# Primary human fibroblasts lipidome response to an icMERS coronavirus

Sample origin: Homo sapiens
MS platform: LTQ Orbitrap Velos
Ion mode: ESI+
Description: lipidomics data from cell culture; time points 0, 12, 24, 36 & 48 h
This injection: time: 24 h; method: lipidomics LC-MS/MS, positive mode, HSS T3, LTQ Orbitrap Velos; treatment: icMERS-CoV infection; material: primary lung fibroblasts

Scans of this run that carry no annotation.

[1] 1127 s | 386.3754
strong (>30%): 328.3215 283.2641
medium (5-30%): 128.9534 266.0140 296.0336 186.0165 169.8674 93.8726 284.9591 238.7668 111.8761

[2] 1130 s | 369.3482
strong (>30%): 351.3268 313.2628
medium (5-30%): 327.1629 309.3001 106.0216 311.2606 333.3530 352.3272 323.3020 281.2012 259.2169 308.2607 149.0653 307.2469 257.1790 211.0045 88.1139 107.0736 315.8336
weak (<5%): 167.0818 151.0748 295.0712 140.9598 285.0041 239.2793 243.1677 292.3282 314.1737 215.2257 191.0729 187.1382 209.2085 232.2220 297.2092 173.0864 246.1264

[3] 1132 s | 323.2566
strong (>30%): 305.2072
medium (5-30%): 268.1517 287.2454 306.2164 263.2959 265.1990 97.0675 123.0972 277.2687 179.1418 295.2542 197.1529 165.1959 211.1293 205.1404 225.1503
weak (<5%): 155.0746 137.0249 109.0545 245.1299 239.2211 151.1301 247.1951 212.0359 193.1078 153.1118 235.1339 177.1213 207.1643 221.1496 249.2876 279.1009 85.0013 232.9993 253.2209 219.2461

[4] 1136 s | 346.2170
strong (>30%): 311.2243 207.0358
medium (5-30%): 328.3853 233.1339 205.2012 216.2722 286.2834 219.1341 261.2877 224.2836 181.1418 329.2898 220.1447
weak (<5%): 270.1813 302.6893 207.9424 298.1843 336.9109 117.0214 131.1196 274.1848 257.2718 227.2596 185.0778 330.3293 258.2212 254.1691 191.1976 197.1685 318.3662 283.2778 248.0255 140.0827 200.0086 129.0037 304.2030

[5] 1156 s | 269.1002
strong (>30%): 251.2337 233.2415
medium (5-30%): 123.1233 177.1935 237.2955 111.0931 137.1042 165.1476 108.9914 163.1297 125.1472 210.2140 227.1440 95.1109
weak (<5%): 179.2310 67.0558 127.0301 209.1602 233.9481 189.1064 169.2216 153.1835 225.2221 150.8891 213.2722 171.1689 167.1619 181.1404 195.2058 227.8425 139.0290 211.1907 129.1012 199.2185 121.1504 205.2132

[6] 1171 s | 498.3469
strong (>30%): 480.3912
medium (5-30%): 437.2177 184.0034 185.0572 481.4185 186.0933
weak (<5%): 103.9986 478.4098 105.1163 479.4659 438.3301 453.5385 440.4250 463.4322

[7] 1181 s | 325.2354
strong (>30%): 307.3159 298.3708
medium (5-30%): 289.2972 265.1750 308.2768 253.2494 203.2558 171.1826 269.3255 165.2164 280.1994 268.3004 267.2518 181.2082 123.1058 179.1973 205.1123 223.2791
weak (<5%): 229.1393 306.2566 151.1365 266.2803 109.1454 183.1660 149.1606 255.2767 207.2587 157.1428 135.1221 163.2097 220.8334 169.1872 141.1115 247.2327 293.2438 153.1662

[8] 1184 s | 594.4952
strong (>30%): 577.4172
medium (5-30%): 289.0672 144.9504 576.1646 535.3638 361.2696 433.3977 184.0716 505.4312 534.3729 217.0277 339.9152
weak (<5%): 533.5387 585.9233 432.3523 492.4775 504.2927 543.3492 536.3682 473.2737 273.8852 311.3176 409.6616 468.3439 507.4855 518.5515 578.2358 549.9740 493.3333 487.2883 551.2314 226.1915 556.4694 282.1768 559.5724 434.4763

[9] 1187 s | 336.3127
strong (>30%): 319.3298
medium (5-30%): 301.2867 318.3201 221.2355 157.1348
weak (<5%): 212.1961 254.3192 184.1440 280.3243 252.3039 226.2428 207.0069 198.2090 182.1811 156.1395 170.1818 163.1223 291.3199 179.2318 244.1800 142.1524 134.9571 276.2452 147.0836 256.2320 294.3371 165.1155 290.2922 308.3732 136.1144 263.1729 196.1391 223.1761 80.9735 295.3258 274.1801

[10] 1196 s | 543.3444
strong (>30%): 535.0436 485.3314 526.4091 508.4028 525.4380
medium (5-30%): 496.3975 483.3719 437.1772 498.4395 428.4112 391.1134 482.3290 531.4172 507.5171 409.3416 427.6680 471.2138 520.9356
weak (<5%): 285.2527 459.1637 509.0948 357.8455 502.4795 469.2980 316.1994 458.1280 221.1376 349.7750 532.0181 255.1196 178.0692 177.0900 441.4723 405.4096 535.9903 283.2916

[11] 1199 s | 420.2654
strong (>30%): 402.3033 403.3805 388.2828
medium (5-30%): 385.3413 369.3239 346.3452 361.0748 377.2663 343.2035 342.2859 360.1953 248.1951 335.2295 279.1714 296.3632 364.2624 339.0122 336.2580 113.0343 249.3021 333.3148 293.3347 299.2897 387.1153 357.1858 378.9330 311.2552 109.0837 209.0733 392.3575 277.3467
weak (<5%): 234.1802 306.3298 294.3550 204.1019 298.0956

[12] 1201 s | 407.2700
strong (>30%): 133.0863 109.1011 149.0603 389.3286 349.3167 365.3446 143.9687 152.9660 110.0966 203.9939 137.0572 159.9691 225.7976 388.7948 276.0750 170.0283

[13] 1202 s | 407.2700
strong (>30%): 389.3443 347.4200
medium (5-30%): 239.2080 257.2885 390.3955 351.2899 285.3150 375.4053 301.2729 361.4426 323.2423 377.4032 133.0237 402.0224 364.2529 365.1413 177.0403
weak (<5%): 281.0685 371.4179 334.1764 333.3604 203.2288 307.2755 229.2582 149.0571 291.3018 123.1134 335.1868 117.0550 346.7404 310.2126 316.2414 231.2060 187.1190 215.1994 398.3765

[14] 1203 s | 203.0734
strong (>30%): 143.1474 142.0338 160.9955
medium (5-30%): 193.9776 116.0857 105.0074 101.9819 133.0071 129.1463
weak (<5%): 157.1009

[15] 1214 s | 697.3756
strong (>30%): 639.4011
medium (5-30%): 323.3604 680.4375 678.9278 638.6772 599.5920 612.7049 512.5366 633.4456 697.3827
weak (<5%): 594.1739 614.7827 679.5485 652.8790 326.8206 252.3129 197.2305 555.2046 637.4980 610.4413 621.6139 244.0672 356.0359 613.3802 675.6627 469.1811 288.2938 441.1883 540.7209 684.0934 497.4770 518.2715 688.3787 616.8873 666.6415 199.1407

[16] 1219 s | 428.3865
strong (>30%): 341.1141 383.4113 411.3570 318.9633 270.2843 309.3683 365.4451
medium (5-30%): 269.2654 370.8870 382.2495 285.2822 310.3631 316.3344 129.0010 209.0894 368.3443 397.2434 311.3433 402.2231 307.2996 242.9462 400.4043 186.1479 396.3916 359.1958 242.2747 234.2726 297.2536 274.1845 354.1390 343.4202 315.6602 295.3503 162.9803
weak (<5%): 220.2404 155.1720

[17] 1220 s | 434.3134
strong (>30%): 416.2786 417.2301 376.3901
medium (5-30%): 322.9071 426.2570 389.4131 294.9789 320.8775 374.1404 387.3751 296.2875 314.2950 325.0991 363.1779 371.1230 407.3292 425.3835 399.3448 235.1659 313.3478 323.9568 333.3443 372.4206 153.1442 418.2294 375.1302 381.2632 346.3204 377.1709 424.2979 308.2932
weak (<5%): 390.4032 353.2755 152.0038 286.1752 170.0978

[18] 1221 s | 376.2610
strong (>30%): 359.3521 358.1717 335.1219 233.1445
medium (5-30%): 293.2884 273.1305 345.3148 330.3535 271.2194 291.8664 95.0852 172.9336 298.3141 316.1249 109.1075 264.0009 211.2018 319.1764 290.9410 318.2239 236.2565 143.1737 159.0188 259.2573 349.3369 320.2838 290.1700 190.1045 100.0662 248.2453 347.1059 205.2509 225.2059
weak (<5%): 327.3354 331.0692 184.1519

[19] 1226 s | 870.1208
strong (>30%): 496.2208 514.1167
medium (5-30%): 853.1270 340.0544 785.2790 853.9635 655.4912 453.3774 825.9575 432.7619 615.2780 809.6207 811.6965 665.4245 521.4030 783.8343 810.4937 785.9216 397.9995 826.6198 851.7177
weak (<5%): 674.5938 479.4535 757.6968 518.3051 500.3369 790.7585 767.5488 325.2827 454.4290 455.4818 788.3450 449.3923 602.2939 797.5400 806.4413

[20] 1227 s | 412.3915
strong (>30%): 242.0951 328.0803 301.1413 301.1089
medium (5-30%): 147.1126 128.9534 352.3099 273.1835 382.6572 116.9179 287.2170

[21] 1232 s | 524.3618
strong (>30%): 506.4180 463.2368
medium (5-30%): 184.0188 507.4746 464.2816
weak (<5%): 479.5159 185.1095 504.4910 439.3605 167.9770 186.0529 461.4620 448.3697 465.3924

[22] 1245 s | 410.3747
strong (>30%): 350.3123 392.4059
medium (5-30%): 352.2900 369.1185 393.3726
weak (<5%): 351.4099 148.0716 374.3181 325.1970 376.3382 327.1637 309.2026 323.3737 235.0894 354.2848 375.2115 347.3452 364.7052 229.1351 307.2853 308.2543 130.0849 367.2181 294.2289

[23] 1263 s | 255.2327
strong (>30%): 255.2362
medium (5-30%): 219.2113 97.1010 199.1488 135.1172 237.1860 109.1013 100.1113 163.1473
weak (<5%): 237.2113 96.0959

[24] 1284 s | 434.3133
strong (>30%): 416.5020 417.3654 376.3251
medium (5-30%): 323.0461 371.2844 377.2068 374.1395 392.3865 415.4461 149.0619 346.2281 350.1906 389.3315 320.6945 308.2932 391.2526 324.9474 236.0909 210.9500 399.3885 375.2311 388.3568 390.3849 123.0042 425.9793 194.0125 363.3688 282.2071 193.1252 227.1212 349.2900 322.0220 314.1050
weak (<5%): 403.3185 324.2327 113.0195

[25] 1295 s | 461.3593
strong (>30%): 461.3660 418.2413
medium (5-30%): 417.2369 176.9934 443.3513 128.9534 94.0744 90.8988 187.1744 431.3076 427.3997 200.9226 132.0450

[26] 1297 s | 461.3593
strong (>30%): 443.3597 418.3676 417.4290 444.3901
medium (5-30%): 425.5112 405.2398 401.3005 415.4254 363.2108 419.2825 349.2911 374.3621 387.3429 400.4446 289.2946 345.3454 359.1940 403.4110 433.4897 361.3481 373.4088 371.3226 251.0442 377.2750 303.2618 196.1876 155.1556 404.0727 122.9819 191.1660
weak (<5%): 321.0794 385.3704 274.2721 434.4857 322.3117 329.3130

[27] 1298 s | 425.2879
strong (>30%): 407.3593 408.3956 365.3655
medium (5-30%): 295.0844 351.3818 389.4206 369.3811 296.2069 243.2171 323.2907 283.1297 303.2650 366.7492 379.4215 347.2870 207.1786 364.3638 307.3086 191.2185 217.1821 309.3156
weak (<5%): 271.2530 382.2631 397.3698 219.0931 355.6720 341.3474 314.2127 153.1188 417.0466 322.3686 395.3721 338.2470 261.2811 209.2002 390.4542

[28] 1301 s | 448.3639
strong (>30%): 171.1087 403.3018
medium (5-30%): 430.4958 371.1771 431.4415
weak (<5%): 388.2974 432.2070 385.3111 402.4209 404.2202 418.2093 290.2350 341.9728 389.3010 392.9689 329.1271 391.4623 439.8299 322.8229 327.2044 413.2669 289.0814 390.4225 305.9464 348.3280 141.1701 99.1239 372.3201 237.1456 160.9949 419.5147 307.2025

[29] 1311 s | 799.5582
strong (>30%): 791.1865 782.2353 678.8458
medium (5-30%): 740.5486 614.7316 747.3295 568.8796 604.4743 783.3335 635.2506 357.2076 229.7838 781.1722 737.7607 320.0835 714.4028 251.8948 221.1539 427.0239 313.3293 265.2243 715.2113 558.5156 610.4363 333.3575 784.5768 449.9407 650.0540 768.1262 311.1227 789.7622 309.3737 739.4722 648.3389 670.9743 385.7742

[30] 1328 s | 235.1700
strong (>30%): 118.0305 217.1897 151.1488 179.1366
medium (5-30%): 137.1020 218.1911 165.1505 96.9963 123.1017 109.0602 175.2212 189.1919 132.0158 149.9829 193.9756 135.0696 95.0345 83.0504
weak (<5%): 199.0670 113.1195 149.1445 199.8988 178.2142 191.0908 162.0397 161.1404 93.0175

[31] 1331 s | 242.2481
strong (>30%): 224.1991 200.1477 225.1248
medium (5-30%): 183.0335 186.1696 83.0771 158.1849 126.0441 187.0846 172.1652 88.0690 140.0369 138.0537 214.1543 220.0334
weak (<5%): 201.0790 207.1298 181.9532

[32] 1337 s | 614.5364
strong (>30%): 502.5227 475.4797
medium (5-30%): 503.4844 597.5657 460.5226 501.5410 476.5358
weak (<5%): 140.1078 596.5657 415.3941 542.5211 599.5371 554.4904 529.2750 569.6671 584.0411 358.3446 363.4110 579.6025 578.5058 606.3605 600.5375 556.5660 557.3467 530.3409 357.3259 265.2924 461.4479

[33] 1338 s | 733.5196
strong (>30%): 725.0516 725.7456
medium (5-30%): 184.1004 613.5273 612.8867 703.3954 341.9897 363.9588 716.8193 582.4078 251.7324 313.2845 229.7946 319.7101 357.3802 407.9499 386.3983 680.9197 568.9517
weak (<5%): 537.9886 199.1906 681.5879 353.4099 615.7029 295.9922 715.8822 228.7973 605.8486 672.1160 177.1703 430.5200 647.9550 604.6142 320.3989 476.5507 533.5197

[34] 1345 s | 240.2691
strong (>30%): 223.1864 181.2116 182.1376 134.1138 199.0473 195.1152 57.0508 83.1045 100.1223 139.1399 204.1917
medium (5-30%): 141.1310 124.1563 163.1000 213.1296 205.1915 194.1805 180.2007 164.0531 71.0916 129.0925 169.1990 98.0442 150.0588 110.1471

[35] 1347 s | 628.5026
strong (>30%): 611.5340 583.5709
medium (5-30%): 415.3200 610.5733 584.3436 460.5554 598.7009
weak (<5%): 573.2487 567.4041 568.3702 612.6300 516.6166 285.1870 571.3239 488.9564 434.2912 511.3872 508.4031 329.0246 551.6724 359.1384 486.4755 471.4697 585.2791 479.4766 241.2083 397.3632 526.4216 458.4560 428.2993 309.2586 517.4739 595.4871 497.5028 593.3656

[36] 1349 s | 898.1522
strong (>30%): 524.1760 542.2072
medium (5-30%): 340.0333 881.1653 838.7548
weak (<5%): 839.6685 496.2634 880.2773 642.4824 812.7784 837.8029 835.6876 854.0082 485.3458 813.5964 778.4355 523.0217 863.3369 793.6091 596.4855 678.3741 745.5145 502.2592 559.5647 508.9272 758.4341 437.7931 492.4885 873.0679 659.5124 594.2621 506.2593 538.4030 848.4407 545.1838 743.6764

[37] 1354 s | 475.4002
strong (>30%): 363.3065
medium (5-30%): 321.2881 460.5181 364.3165 403.4005 419.1603 209.0981
weak (<5%): 461.4651 457.2887 322.2945 404.4792 458.4908 291.2002 401.4670

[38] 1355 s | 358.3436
strong (>30%): 340.3797 341.3206 313.1749
medium (5-30%): 302.9437 261.1701 283.3074 316.2812 300.8961 330.3933 185.0290 280.2188 296.3206 289.1500 350.3528 228.1523 173.1997 245.1552 339.7250 123.1266 245.9478 124.0999 212.1973 190.0330 231.0918 342.0116 133.1380 126.0716 214.0981 295.1744 234.2033 156.1378 328.9807 160.9974 186.1086
weak (<5%): 273.1826 286.1739

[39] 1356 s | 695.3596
strong (>30%): 677.6255 678.6006 687.3278 635.4987 686.4268 615.7706
medium (5-30%): 633.5944 597.8230 610.4704 363.9323 474.0269 663.6360 617.4684 353.2566 349.2776 505.5473 637.5864 649.7537 245.0932 415.2099 574.5626 594.6183 650.9207 619.6813 354.7888 503.5680 339.1004 628.6164 659.7212 667.4490 639.3694 616.6193 508.2062 577.7861 322.2745 467.3618

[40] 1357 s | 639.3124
strong (>30%): 583.2498 527.1873
medium (5-30%): 582.2466 639.3124 526.1846 394.0902 395.0923
weak (<5%): 393.0871 471.1237 337.0247 338.0280 339.0291 525.1797 470.1206 581.2466
